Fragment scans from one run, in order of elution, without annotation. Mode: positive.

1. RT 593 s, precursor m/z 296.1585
55.9362 9
149.0178 14
204.0395 100

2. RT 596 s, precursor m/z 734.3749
136.0780 2
155.0785 7
172.1107 1
217.1170 5
240.1672 4
268.1508 1
337.1949 6
355.1856 4
380.1755 1
387.1555 14
472.2469 1
472.2653 3
472.2791 4
490.2459 3
490.2729 13
500.2520 7
518.2691 5
734.3771 100

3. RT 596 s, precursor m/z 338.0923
56.9636 9
81.9580 7
97.9914 25
100.9951 17
142.9866 5
173.0314 22
175.0524 5
202.0583 100
225.1113 19
246.0430 13
246.0557 13
265.0243 7
293.1032 35

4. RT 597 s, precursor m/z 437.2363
149.0243 15
230.0699 7
339.0911 6
393.1996 18
419.2209 23
437.2304 100

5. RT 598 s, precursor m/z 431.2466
70.0660 16
70.0721 4
86.0932 15
86.1016 33
159.0786 18
187.0665 24
245.1958 17
247.1163 100
272.1711 6

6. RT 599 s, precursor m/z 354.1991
55.0561 16
84.0447 26
154.0846 89
166.0899 9
190.0305 10
218.0281 32
241.1182 100

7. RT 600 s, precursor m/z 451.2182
70.0701 4
72.0840 3
86.0965 87
120.0796 14
120.0885 5
129.1050 45
182.0831 25
225.1674 14
247.1372 28
270.1839 100
295.1647 88
433.1991 68
451.2248 37

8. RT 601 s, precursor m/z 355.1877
70.0677 14
73.0484 36
84.0803 4
86.0948 20
124.0413 14
141.0718 10
156.9931 5
178.9668 25
212.1326 25
222.9304 25
250.9616 33
250.9796 13
266.9939 100
267.0176 45
355.1832 48

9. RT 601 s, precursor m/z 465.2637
81.0345 23
86.0928 3
97.0317 11
166.0798 42
172.1118 10
221.1240 22
222.1301 33
231.1435 17
250.1218 17
252.1378 26
269.1608 24
270.1481 30
280.1352 18
381.2155 100
393.2120 65
411.2218 7
411.2392 45

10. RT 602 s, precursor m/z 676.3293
70.0704 13
173.0965 18
238.1205 32
306.1485 12
320.1538 24
321.1512 13
339.1664 26
407.1722 11
458.2280 27
459.2301 18
468.2211 17
468.2415 15
476.2635 12
486.2275 100
486.2570 17
504.2422 93
504.2883 13
676.3222 89

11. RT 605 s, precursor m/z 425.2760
70.0644 42
70.0705 11
116.0737 14
125.0668 42
153.0641 47
153.0788 16
158.0982 56
168.0789 33
169.1363 16
183.1485 77
213.1190 28
229.1499 53
268.1311 93
310.2062 100
326.2047 34
379.1676 49
389.1599 37
407.1460 25

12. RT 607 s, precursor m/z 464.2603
86.0935 22
98.0568 7
138.0522 15
143.1148 12
212.1324 10
221.1277 100
230.1482 11
233.1282 11
249.1181 34
251.1367 11
261.1247 22
269.1409 51
364.2324 10
380.2102 99
392.2216 44
410.2231 29
410.2424 18
464.2643 15

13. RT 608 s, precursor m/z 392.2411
55.0587 8
70.0659 2
71.0843 2
72.0842 20
130.0630 6
149.0219 97
150.0271 100
167.0332 10
181.0925 7
185.1651 10
190.9915 7
195.1122 11
356.1304 5

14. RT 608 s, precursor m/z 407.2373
96.0430 11
97.0261 11
120.0781 16
150.0833 45
154.0783 14
198.1105 21
216.1223 100
224.1254 17
245.1199 46
246.1119 17
249.1600 23
323.1837 40
323.2069 30
353.1339 28
353.2162 28
371.2086 57
371.2382 21
389.1552 22

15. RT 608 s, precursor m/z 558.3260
86.0978 39
143.1162 46
157.1316 68
171.1100 22
185.1278 41
186.0804 17
187.0703 24
204.0922 21
242.1423 60
266.1855 24
285.1475 28
327.2395 100
355.2302 65
424.2542 35
428.1942 17
469.2670 20
523.2529 19
541.2977 39

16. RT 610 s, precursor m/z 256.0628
55.0551 15
55.9377 16
56.9468 13
70.0665 10
70.9578 10
70.9633 7
72.9400 16
79.0589 8
82.9592 38
126.9871 10
140.9930 14
142.9814 21
151.0196 34
153.0091 7
153.0387 7
180.9955 18
182.1044 16
197.0295 100

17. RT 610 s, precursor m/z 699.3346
70.0675 16
136.0756 3
155.0812 39
219.1212 4
219.1358 4
240.1674 17
268.1591 22
299.1404 5
327.1361 15
355.1979 10
373.2024 100
373.2217 60
459.2276 12
594.2687 53
594.3073 27
699.3408 68

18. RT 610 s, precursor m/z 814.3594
127.0890 3
155.0797 5
221.0836 7
268.1522 3
268.1661 3
299.1382 15
299.1575 4
334.1597 4
355.2000 12
470.2254 17
488.2325 100
594.2995 6
796.3473 4

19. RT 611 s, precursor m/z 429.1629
72.0789 3
72.0840 1
101.0732 8
116.0726 5
152.0738 8
158.1187 12
183.1112 6
197.1271 6
267.1055 7
309.1831 4
429.1648 100

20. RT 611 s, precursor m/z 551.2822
86.0968 45
143.1181 6
205.0930 21
216.0972 50
234.1097 33
280.1338 16
329.1864 52
387.1873 19
387.2110 9
533.2977 100

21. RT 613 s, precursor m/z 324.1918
98.0149 5
120.0803 20
149.0219 100
192.8685 14
211.1044 41
279.0837 17
324.1939 25

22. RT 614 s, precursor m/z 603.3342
86.1026 3
155.0843 16
185.1008 5
211.1069 2
250.1200 8
258.1446 29
268.1283 100
286.1393 22
353.2187 16
357.1882 5
381.2160 55
387.1847 13
399.2201 54
399.2390 10
441.1024 4
498.2773 15
498.2956 11
567.1973 16

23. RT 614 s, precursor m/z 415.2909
69.0720 70
70.0690 20
86.0962 100
98.9779 12
300.1835 62
303.1433 42

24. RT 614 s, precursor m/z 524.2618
70.0671 18
171.1473 10
198.0874 9
211.1450 12
213.1225 100
215.1451 12
246.1149 13
264.1236 34
295.1479 11
341.1548 15
343.1610 18
362.1965 9
440.2017 17
440.2227 65
470.2359 11
488.2156 11
488.2402 97
524.2540 32

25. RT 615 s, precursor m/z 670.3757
70.0688 5
169.1325 32
187.0695 11
189.1191 15
197.1289 33
214.1537 8
286.1341 5
296.1935 26
383.1768 7
385.2445 100
482.2659 19
484.2972 8
553.3229 6
581.3007 11
581.3322 56
652.3071 10
652.3749 9
670.3755 99

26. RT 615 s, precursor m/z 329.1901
80.9753 3
86.1007 9
98.9836 100
176.9969 18
283.0827 23
283.1242 6

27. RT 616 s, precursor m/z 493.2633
70.0648 5
207.0769 9
229.1596 100
237.1165 28

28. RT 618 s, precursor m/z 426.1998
70.0652 18
85.0264 2
170.1356 3
220.0990 14
245.1379 8
261.1158 20
263.1386 35
279.1334 16
319.1362 9
319.1558 22
319.1728 4
426.2005 100

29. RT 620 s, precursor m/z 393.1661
144.0780 90
149.0205 46
151.0332 29
154.0655 35
156.0766 47
168.0836 100
169.0722 30
170.0652 37
184.0748 54
188.0737 71
196.0744 49
210.0991 61
214.0861 62
228.0715 53
230.0822 74
242.0782 29
256.0872 60
329.1140 34

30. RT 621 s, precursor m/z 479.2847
72.0846 36
86.1007 6
136.0766 99
217.1520 46
235.1475 100
263.1342 56
263.1618 4
362.2058 22
479.2916 15

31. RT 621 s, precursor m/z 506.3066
198.1112 25
212.1268 32
213.1676 26
230.1403 7
234.1377 40
263.1746 100
291.1757 38
305.1907 27
311.1927 47
321.1814 32
325.2116 8
353.2043 25
422.2472 14
422.2680 58
434.2716 18
452.2807 89
488.3013 19
506.3055 20

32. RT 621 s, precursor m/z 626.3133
110.0738 13
249.1140 27
267.0982 7
267.1393 11
279.1269 100
324.1270 31
326.1712 19
364.2190 8
380.2254 67
382.2354 34
410.2275 43
438.2008 54

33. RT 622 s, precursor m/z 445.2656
72.0823 23
72.0892 7
73.0466 15
84.0907 11
86.0961 27
129.1016 13
147.0657 19
166.0867 15
169.1007 5
186.1199 21
201.1071 17
201.1297 69
217.1474 6
229.1124 100
250.0989 12
260.1914 25
324.9857 32
341.0229 90

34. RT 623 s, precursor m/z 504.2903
194.1130 10
212.1248 12
229.1558 7
230.1376 54
248.1448 10
258.1242 7
261.1543 35
283.1772 17
309.1868 8
337.1930 13
407.2316 12
420.2448 44
420.2645 42
450.2440 6
450.2698 12
468.2432 13
468.2698 100
504.2835 16

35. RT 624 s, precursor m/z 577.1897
147.0474 100
185.0423 28
315.1200 73
447.1562 87

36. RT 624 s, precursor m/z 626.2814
70.0650 8
120.0838 4
136.0715 4
221.1218 5
249.1296 7
279.1368 100
380.2083 33
408.1728 10
608.3165 8
626.2897 13

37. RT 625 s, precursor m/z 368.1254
55.0577 4
125.0978 5
130.0658 39
142.0482 17
149.0211 3
154.0670 12
154.0819 9
171.0963 29
180.0813 21
182.0519 10
182.0631 19
183.0654 6
236.0742 4
237.1259 7
242.0941 20
254.0812 100
255.1287 11
296.1200 8

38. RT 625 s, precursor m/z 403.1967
55.0577 6
69.0381 6
85.0653 5
107.0908 8
129.0847 5
139.0741 5
143.0674 14
151.0757 5
151.1182 7
177.1268 18
195.1398 14
241.1409 100

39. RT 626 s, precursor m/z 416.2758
70.0650 17
71.0874 17
84.9600 5
121.0765 6
126.0864 11
156.0714 38
159.0964 26
211.1487 22
239.1728 100
256.1014 24
328.0084 37
398.2569 20

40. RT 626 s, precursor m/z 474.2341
86.1007 6
110.0728 50
182.0909 85
210.0866 100
211.0579 10
281.1518 22
309.1512 16
309.1575 12
427.9660 9
456.2610 5

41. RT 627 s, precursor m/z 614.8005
86.0988 18
101.0795 16
136.0718 11
165.0593 12
186.0910 20
187.1096 100
215.1003 49
223.1024 14
299.1782 19
303.1528 13
328.1743 21
402.2376 17
413.7091 15
449.2210 21
466.2498 33
507.7368 14
507.7599 24
614.8013 89

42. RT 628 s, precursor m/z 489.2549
86.0961 74
142.0683 19
199.0717 90
217.0827 71
217.0931 94
245.0680 75
245.0890 50
245.1878 100
398.1550 64

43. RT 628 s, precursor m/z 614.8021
72.0823 13
136.0742 6
136.0798 23
142.0878 56
187.1084 100
215.1082 55
223.1098 12
292.1240 19
293.1065 24
328.1774 60
389.1753 22
432.1829 35
432.2049 17
466.2249 66
499.2438 19
507.7479 38
513.2579 25
524.2572 32

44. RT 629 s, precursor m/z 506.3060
86.1020 14
150.0998 30
185.1675 20
212.1212 32
216.1223 79
227.1760 7
247.1802 8
263.1789 59
277.1881 77
291.1720 33
293.1850 25
422.2305 20
422.2595 100
422.2689 65
434.2553 10
452.2375 21
452.3005 41
488.2995 32

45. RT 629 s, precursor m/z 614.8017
72.0822 11
86.1006 4
171.1115 27
187.1085 100
466.2382 9
507.7273 9
614.7982 47

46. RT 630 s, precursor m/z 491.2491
55.0576 13
72.0826 100
84.0495 7
123.0496 9
136.0744 58
147.0441 8
155.1170 10
165.0532 63
182.0801 76
183.1130 49
211.1123 8
229.1172 15
235.1499 8
263.1419 35
281.1489 71
282.1680 7
282.1832 24
310.1738 62

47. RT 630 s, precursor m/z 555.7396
267.1256 7
331.1470 6
388.6705 8
397.6517 7
417.1686 7
431.6938 14
446.7005 16
460.6765 6
468.7137 15
476.2186 10
482.6927 9
491.7107 28
533.2303 44
546.7352 6
547.2094 14
547.2471 16
553.9659 6
555.7427 100

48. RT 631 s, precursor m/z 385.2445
55.0562 14
70.0731 5
72.0846 22
86.0980 100
116.0730 48
129.1023 29

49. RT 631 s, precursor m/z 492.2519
72.0833 100
73.0862 13
86.0981 4
136.0761 49
137.0767 5
165.0556 43
166.0561 11
182.0805 36
182.0919 6
183.0793 24
183.1112 84
184.1200 6
282.1404 30
282.1660 45
283.1962 15
400.1654 36

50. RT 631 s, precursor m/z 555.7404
101.0710 1
129.0674 7
331.1491 8
366.1458 3
409.6731 3
444.6875 7
466.2474 6
482.2234 4
482.7039 4
491.7063 4
491.7282 4
533.2088 2
533.2300 4
533.2561 14
546.7163 2
547.2252 23
555.7448 100

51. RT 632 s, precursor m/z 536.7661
84.0445 12
147.0704 34
170.0472 6
198.0815 24
217.0715 13
234.0977 20
234.1100 20
240.0912 40
255.1109 20
281.0501 21
281.1305 21
353.1753 100
422.1817 44
438.2464 40
523.2836 44

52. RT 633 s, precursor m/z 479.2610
70.0700 4
110.0756 7
479.2607 100

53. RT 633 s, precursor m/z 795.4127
182.0727 30
194.1204 29
212.1416 21
277.1940 29
279.1329 35
307.1974 52
335.1891 79
350.1730 31
445.2520 23
463.2515 97
481.2694 36
723.3409 59
741.3714 100
741.3960 90
759.4109 56
777.3765 41
777.4070 33
795.4070 60

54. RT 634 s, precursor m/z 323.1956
69.0734 6
70.0684 6
86.0935 4
96.0451 23
132.0982 3
156.8906 3
182.1560 6
230.9223 14
323.1923 100

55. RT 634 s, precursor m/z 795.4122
194.1205 18
279.1299 43
307.1875 30
307.2157 29
317.1793 21
389.1889 40
407.1878 28
433.2476 36
463.2347 28
463.2581 56
481.2766 22
711.3469 31
723.3842 29
741.3593 39
741.3816 100
741.4148 35
777.3912 38
795.4099 47

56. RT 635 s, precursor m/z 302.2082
69.0704 3
86.0969 100
132.1007 24
143.1150 36
171.1108 19
189.1214 30
257.1740 5

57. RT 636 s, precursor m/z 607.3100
70.0683 18
135.0691 8
136.0728 10
155.0794 8
192.1010 9
229.1540 100
237.1204 81
265.1216 41
289.0752 11
298.1756 12
309.1426 47
326.1506 9
343.1771 12
343.1965 47
379.1559 33
379.1729 31
517.2191 11
563.2963 24

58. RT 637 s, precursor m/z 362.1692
70.0664 40
93.0721 3
103.0577 5
120.0826 27
138.0532 4
203.1143 9
215.1389 100
217.1322 14
245.1344 13
265.1071 4
265.1166 15
362.1649 59

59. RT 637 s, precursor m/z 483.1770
139.0855 28
196.0891 25
203.0399 6
242.1079 3
333.0963 24
333.1119 100
483.1842 65

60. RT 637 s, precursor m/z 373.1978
70.0674 3
71.0897 2
73.0484 33
75.0491 4
135.0116 3
149.0633 8
192.9998 4
205.0154 14
207.0104 24
224.9360 14
250.9790 29
252.9615 27
267.0045 50
267.9988 12
268.9955 100
283.0506 19
287.0065 12
357.0719 57

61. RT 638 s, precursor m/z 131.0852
51.0268 10
55.9369 34
71.9311 39
72.9382 100
77.0392 4
84.9593 9
91.0558 27

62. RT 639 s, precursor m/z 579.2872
180.0666 13
251.1501 8
301.1362 84
394.1653 10
495.2336 59
525.2632 100
579.2853 35

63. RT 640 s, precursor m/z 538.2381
72.0832 20
86.0974 11
120.0823 49
147.0665 16
166.0786 36
183.1102 26
192.0639 20
207.1102 8
235.1082 13
281.0298 34
281.0582 10
282.0562 15
283.0511 27
328.9444 11
345.1337 11
345.1654 100
373.1507 45
520.2224 20

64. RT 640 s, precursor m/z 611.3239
73.0484 3
147.0671 3
221.0945 7
222.0777 2
266.9944 3
267.0056 8
267.9933 4
268.0158 1
281.0522 2
282.0457 4
326.9509 3
355.0664 7
355.0901 2
356.0698 13
400.9961 4
401.9802 3
415.0567 1
611.3195 100

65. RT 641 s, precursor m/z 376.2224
70.0682 4
86.0977 4
116.0691 14
120.0779 12
120.0858 4
164.0607 4
199.1828 15
233.1663 10
319.1711 3
358.0826 6
358.1386 6
376.2197 100

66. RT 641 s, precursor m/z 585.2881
86.0975 38
214.0344 31
225.1290 17
228.1236 13
231.0651 62
248.0856 100
310.2025 13
310.2198 14
338.2094 34
344.1274 11
344.1512 40
361.1628 36
407.2340 17
424.2553 15
452.2496 26
453.2289 14
568.2500 32
585.2803 59

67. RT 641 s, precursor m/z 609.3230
86.0921 11
143.0733 28
157.0946 15
198.0872 16
201.1225 12
216.0900 26
216.1054 34
221.0765 9
228.1321 26
266.1389 14
283.1664 58
311.1689 77
329.1687 79
382.2435 45
400.2388 81
428.2479 36
428.2620 72
609.3317 100

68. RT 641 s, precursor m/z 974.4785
216.0909 3
338.2025 10
407.2386 5
422.1943 12
535.3096 6
550.2495 6
553.2579 2
553.2960 13
622.2977 9
723.3608 12
723.3892 5
741.3708 9
741.4112 2
810.4113 15
828.4239 5
828.4543 7
956.4653 27
974.4860 100

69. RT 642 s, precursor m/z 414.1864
70.0670 63
99.0102 3
154.0846 15
229.1534 100
271.0917 5
368.1458 17

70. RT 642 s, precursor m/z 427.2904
70.0688 10
72.0802 4
167.0550 10
206.0844 23
218.0889 5
219.0851 16
229.1579 51
247.0851 100
257.1198 3
265.0768 5
265.0987 77

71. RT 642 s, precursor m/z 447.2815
86.0961 17
86.1027 13
112.0728 10
130.0816 83
245.1831 100
246.1475 43
298.1807 32
341.0128 17
343.0195 68

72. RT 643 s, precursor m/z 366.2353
154.0804 7
164.0710 6
253.1496 35
253.1634 5
267.1654 2
366.2326 100

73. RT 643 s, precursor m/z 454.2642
83.0588 8
93.0442 4
110.0728 44
111.0592 6
137.0727 9
182.0913 100
210.0855 91
295.1717 29
323.1815 39
341.1826 4

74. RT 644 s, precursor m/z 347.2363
69.0690 12
74.0648 18
86.0990 100
87.0959 44
87.1032 53
130.8885 22
142.1243 22
184.0981 32
187.1420 71
187.1543 19
188.1463 26
188.1587 39
202.1038 54
215.1463 14
216.1443 52
216.1535 14
233.1454 47
234.1492 76

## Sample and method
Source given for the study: vinegar
Instrument: Agilent 5977B,  TripleTOF5600
Sample: material: commercial vinegar
Study: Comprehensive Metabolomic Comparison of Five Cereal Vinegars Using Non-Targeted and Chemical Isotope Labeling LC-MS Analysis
